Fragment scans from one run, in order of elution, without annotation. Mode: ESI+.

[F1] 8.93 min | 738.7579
Mass,RelativeIntensity
738.756,879
736.249,104
736.000,262
735.757,561
735.502,999
735.255,796
735.005,225
724.749,124
724.502,329
724.246,434
723.993,329
721.244,86
720.997,81
720.741,121
720.491,89
709.989,114
709.738,92
709.478,77

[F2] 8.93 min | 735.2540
Mass,RelativeIntensity
735.252,999
732.254,144
724.498,165
724.251,159
724.001,163
720.996,251
720.741,149
699.472,99
583.897,96
583.390,130
554.367,110
525.349,102
493.322,108
467.807,142
435.275,106
409.265,147
380.237,105
186.970,179

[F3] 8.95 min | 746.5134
Mass,RelativeIntensity
746.511,999
735.511,78
725.000,111
724.756,193
724.497,397
724.247,582
723.997,240
723.743,95
723.489,72
710.489,90
710.239,172
709.986,326
709.735,585
709.489,270
686.440,88
685.432,131
186.971,82
176.041,96

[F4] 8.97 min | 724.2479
Mass,RelativeIntensity
724.248,398
721.890,14
721.495,23
721.244,47
720.995,91
720.747,78
720.494,20
710.486,23
710.238,39
709.987,78
709.736,94
709.486,67
703.449,12
687.445,72
686.441,378
685.438,999
583.390,14
438.283,17

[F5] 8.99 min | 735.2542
Mass,RelativeIntensity
735.255,999
731.753,66
724.241,106
723.995,167
721.493,82
720.996,77
720.741,116
720.489,65
710.242,59
709.989,68
709.492,81
612.421,66
525.867,54
496.325,51
438.283,52
409.254,62
380.236,75
104.954,53

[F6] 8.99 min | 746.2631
Mass,RelativeIntensity
746.262,999
742.499,78
735.250,95
725.247,72
725.005,143
724.747,303
724.500,420
724.247,447
723.995,324
710.489,185
710.235,278
709.984,504
709.737,600
709.485,434
685.441,151
467.303,85
186.972,109
104.957,80

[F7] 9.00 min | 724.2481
Mass,RelativeIntensity
724.247,422
721.491,17
721.244,45
720.994,48
720.744,57
720.495,16
710.496,20
710.242,53
709.990,101
709.736,117
709.486,70
703.452,11
688.446,11
687.445,73
686.442,408
685.438,999
525.853,10

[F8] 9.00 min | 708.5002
Mass,RelativeIntensity
679.467,385
670.960,304
664.456,312
663.454,999
641.434,721
612.410,309
608.393,463
607.391,750
583.391,377
554.875,434
554.364,484
551.327,611
525.348,458
496.327,499
495.257,286
467.303,352
409.259,546
186.972,275

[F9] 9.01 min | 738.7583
Mass,RelativeIntensity
738.758,997
736.256,114
736.007,323
735.757,802
735.504,999
735.254,867
734.996,211
724.993,109
724.746,259
724.495,470
724.246,462
723.998,401
723.740,88
723.493,79
720.995,196
720.743,113
709.740,128
709.485,75

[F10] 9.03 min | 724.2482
Mass,RelativeIntensity
724.247,433
721.490,28
721.246,45
720.996,62
720.746,56
720.492,16
710.485,16
710.240,49
709.988,76
709.739,101
709.487,65
687.444,67
686.441,379
685.438,999
612.407,13
525.346,11
496.328,11
409.264,10

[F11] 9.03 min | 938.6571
Mass,RelativeIntensity
938.657,999
911.642,24
853.587,24
786.536,25
728.495,27
670.955,31
641.940,34
612.918,32
612.415,43
583.392,42
525.351,32
496.335,25
467.806,39
409.259,33
247.811,33
233.156,42
157.092,32
99.046,23

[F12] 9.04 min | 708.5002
Mass,RelativeIntensity
670.958,276
670.459,270
663.458,726
641.942,298
641.435,350
608.395,345
607.391,512
583.393,311
554.369,323
551.328,999
525.348,453
496.323,701
467.811,284
467.303,414
447.285,339
438.284,312
409.258,371
380.234,379

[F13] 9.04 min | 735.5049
Mass,RelativeIntensity
735.507,999
724.503,87
724.249,157
723.993,185
721.255,65
720.986,89
720.747,72
720.498,156
709.984,58
709.747,107
612.414,61
519.257,55
454.963,58
447.286,58
268.982,103
254.966,89
186.972,87
176.040,55

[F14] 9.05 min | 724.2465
Mass,RelativeIntensity
724.246,494
721.498,24
721.244,32
720.993,85
720.743,75
720.489,23
710.485,15
710.235,44
709.983,97
709.736,131
709.483,74
703.448,13
687.441,71
686.439,345
685.436,999
554.366,11
525.346,11
409.258,11

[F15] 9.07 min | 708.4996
Mass,RelativeIntensity
670.951,402
670.450,404
664.458,856
663.458,630
641.433,407
612.413,473
608.398,516
607.391,999
554.371,680
551.327,997
525.849,557
496.829,542
496.331,552
467.808,402
467.304,706
438.285,590
409.255,578
389.244,376

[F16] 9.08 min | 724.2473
Mass,RelativeIntensity
724.247,577
721.487,26
721.245,37
720.993,63
720.744,75
720.491,19
710.487,29
710.238,64
709.986,114
709.738,138
709.486,91
703.445,18
687.441,96
686.441,376
685.437,999
467.303,14
409.253,14
104.958,12

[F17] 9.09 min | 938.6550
Mass,RelativeIntensity
938.655,999
896.351,23
853.595,42
795.542,26
757.516,35
710.254,24
641.429,31
583.383,25
525.845,23
467.806,29
467.303,40
438.283,24
278.173,25
268.984,25
254.965,28
244.146,29
215.121,24
175.107,29

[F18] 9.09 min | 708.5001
Mass,RelativeIntensity
699.988,420
664.454,443
663.456,912
641.431,618
612.414,527
608.390,615
607.389,999
583.887,635
583.393,976
554.373,708
552.330,588
551.330,848
525.346,679
467.301,649
415.929,443
409.263,853
351.213,507
186.969,553

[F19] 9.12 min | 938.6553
Mass,RelativeIntensity
938.653,999
896.604,24
757.526,28
709.742,26
699.474,28
670.956,28
612.407,28
583.892,25
583.382,23
554.875,31
554.369,28
525.344,29
496.831,27
496.325,27
467.301,44
438.281,25
268.981,23
186.968,26

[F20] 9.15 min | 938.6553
Mass,RelativeIntensity
938.658,999
935.455,22
896.856,23
815.559,23
786.536,20
670.959,20
583.389,25
554.367,20
525.352,25
447.288,19
438.282,38
409.260,38
380.236,20
278.173,25
228.964,19
186.967,20
175.107,26
117.057,19

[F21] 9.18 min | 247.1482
Mass,RelativeIntensity
184.863,80
166.983,30
165.086,106
148.058,173
125.056,61
124.054,999
107.026,94

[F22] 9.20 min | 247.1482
Mass,RelativeIntensity
184.863,57
165.087,59
149.060,35
148.057,216
125.056,66
124.054,999
107.025,107
83.021,73

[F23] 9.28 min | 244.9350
Mass,RelativeIntensity
189.087,23
184.864,36
165.088,46
149.060,22
148.057,179
125.056,46
124.054,999
107.025,80
104.958,33
83.020,38
82.904,67
80.907,122

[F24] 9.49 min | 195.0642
Mass,RelativeIntensity
195.064,119
168.953,105
155.947,127
150.940,869
149.941,77
148.943,75
142.923,227
138.035,547
132.927,999
131.930,83
130.930,62
123.009,95
114.913,105
111.950,102
110.036,143
90.910,101
72.895,260
70.915,159

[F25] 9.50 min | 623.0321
Mass,RelativeIntensity
623.031,788
558.014,372
541.004,82
540.004,999
477.984,430
475.989,230
457.977,66
455.982,240
415.967,137
413.969,153
395.958,58
393.963,259
353.944,49
351.951,80
331.941,133
289.928,85
287.931,48
269.920,70

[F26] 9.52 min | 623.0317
Mass,RelativeIntensity
623.031,809
558.016,366
541.005,85
540.003,999
478.986,51
477.985,423
475.989,253
457.978,78
455.980,212
415.964,162
413.970,153
393.961,276
353.942,63
351.948,82
331.941,128
291.924,57
289.927,78
287.933,57

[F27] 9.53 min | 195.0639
Mass,RelativeIntensity
195.064,77
173.958,85
168.953,81
155.946,135
150.940,831
148.943,66
142.924,259
138.035,277
132.927,999
130.931,68
123.010,39
116.938,52
114.913,130
111.950,124
110.036,62
90.909,90
72.895,299
70.915,163

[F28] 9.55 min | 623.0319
Mass,RelativeIntensity
623.031,877
558.014,361
541.006,73
540.004,999
477.985,405
475.988,223
457.978,61
455.981,205
415.964,141
413.970,166
393.962,232
373.955,43
351.949,91
331.942,119
291.925,53
289.928,90
287.931,49
269.920,53

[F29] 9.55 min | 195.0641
Mass,RelativeIntensity
195.064,69
173.958,68
168.953,120
155.946,119
150.940,874
148.944,79
142.924,291
138.035,281
132.927,999
130.931,92
129.963,34
116.938,47
114.913,138
111.949,114
110.036,60
90.910,87
72.895,316
70.915,195

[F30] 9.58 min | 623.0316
Mass,RelativeIntensity
623.032,820
558.014,334
541.007,90
540.003,999
477.985,373
475.988,232
457.976,67
455.981,192
415.965,121
413.969,143
393.962,233
353.945,47
351.950,77
331.942,131
329.945,45
290.913,46
289.930,76
287.932,46

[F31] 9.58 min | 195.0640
Mass,RelativeIntensity
195.064,86
173.959,104
168.953,112
155.946,126
150.940,902
148.943,59
142.924,251
138.035,333
132.927,999
130.931,73
129.963,38
123.010,53
114.914,115
111.950,110
110.036,83
90.909,107
72.895,321
70.915,147

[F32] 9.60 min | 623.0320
Mass,RelativeIntensity
623.032,808
558.015,378
541.004,97
540.004,999
477.984,370
475.989,241
457.978,70
455.983,194
415.965,147
413.969,168
395.961,54
393.962,252
353.945,55
351.949,91
331.942,133
291.924,50
289.928,63
269.920,54

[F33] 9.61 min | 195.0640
Mass,RelativeIntensity
195.064,86
173.959,93
168.953,104
155.945,136
150.940,865
148.944,61
142.924,239
138.035,342
132.927,999
130.931,60
129.963,41
123.009,51
114.914,129
111.949,111
110.036,77
90.909,122
72.895,343
70.915,180

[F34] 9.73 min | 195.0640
Mass,RelativeIntensity
195.064,229
173.958,91
168.952,94
155.946,117
150.940,873
148.944,58
142.924,257
138.035,807
132.927,999
130.931,63
123.010,142
114.913,111
111.949,91
110.036,223
90.909,112
83.021,93
72.895,397
70.915,191

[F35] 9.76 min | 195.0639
Mass,RelativeIntensity
195.064,285
173.959,74
168.952,114
155.946,107
150.940,844
148.944,81
142.924,231
138.036,989
132.927,999
130.931,76
123.010,169
114.913,103
111.950,113
110.036,325
90.909,134
83.020,84
72.895,351
70.915,254

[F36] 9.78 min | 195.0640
Mass,RelativeIntensity
195.064,261
173.958,72
168.953,63
155.945,83
150.940,673
148.945,61
142.924,208
138.035,999
132.927,703
123.010,168
114.914,91
111.950,80
110.036,291
109.004,47
90.909,83
83.020,77
72.895,259
70.915,146

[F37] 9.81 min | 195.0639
Mass,RelativeIntensity
195.064,239
173.959,51
168.953,67
155.947,87
150.940,591
142.924,185
139.038,42
138.035,999
132.927,648
123.010,166
114.914,92
111.950,68
110.036,259
109.004,50
90.909,92
83.020,77
72.895,277
70.915,122

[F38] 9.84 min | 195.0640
Mass,RelativeIntensity
195.064,239
168.953,59
155.946,44
150.940,495
142.924,137
139.038,41
138.036,999
132.927,507
130.931,62
123.009,177
114.913,66
111.949,52
110.036,253
109.004,48
90.909,68
83.020,91
72.895,192
70.915,112

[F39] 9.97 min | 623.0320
Mass,RelativeIntensity
623.031,768
558.015,318
541.006,99
540.003,999
477.984,374
475.988,244
457.978,66
455.982,205
415.965,131
413.970,156
393.962,230
353.943,57
351.950,100
331.941,144
329.946,50
290.912,48
289.928,83
287.932,50

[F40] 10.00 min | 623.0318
Mass,RelativeIntensity
623.032,773
558.016,323
541.006,91
540.003,999
477.985,413
475.989,233
457.978,73
455.981,220
415.965,144
413.969,153
393.962,235
373.955,48
351.950,92
331.941,142
291.925,49
289.929,80
287.932,48
269.919,48

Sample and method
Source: Paenibacillus
Acquired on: impact HD
Preparation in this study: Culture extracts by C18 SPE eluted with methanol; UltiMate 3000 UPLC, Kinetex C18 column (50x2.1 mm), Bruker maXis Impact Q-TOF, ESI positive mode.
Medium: Nutrient Broth
Material: bacterial culture extract
Time: 96 h
Treatment: coffee extract
Title: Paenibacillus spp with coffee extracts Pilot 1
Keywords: Paenibacillus, Coffee
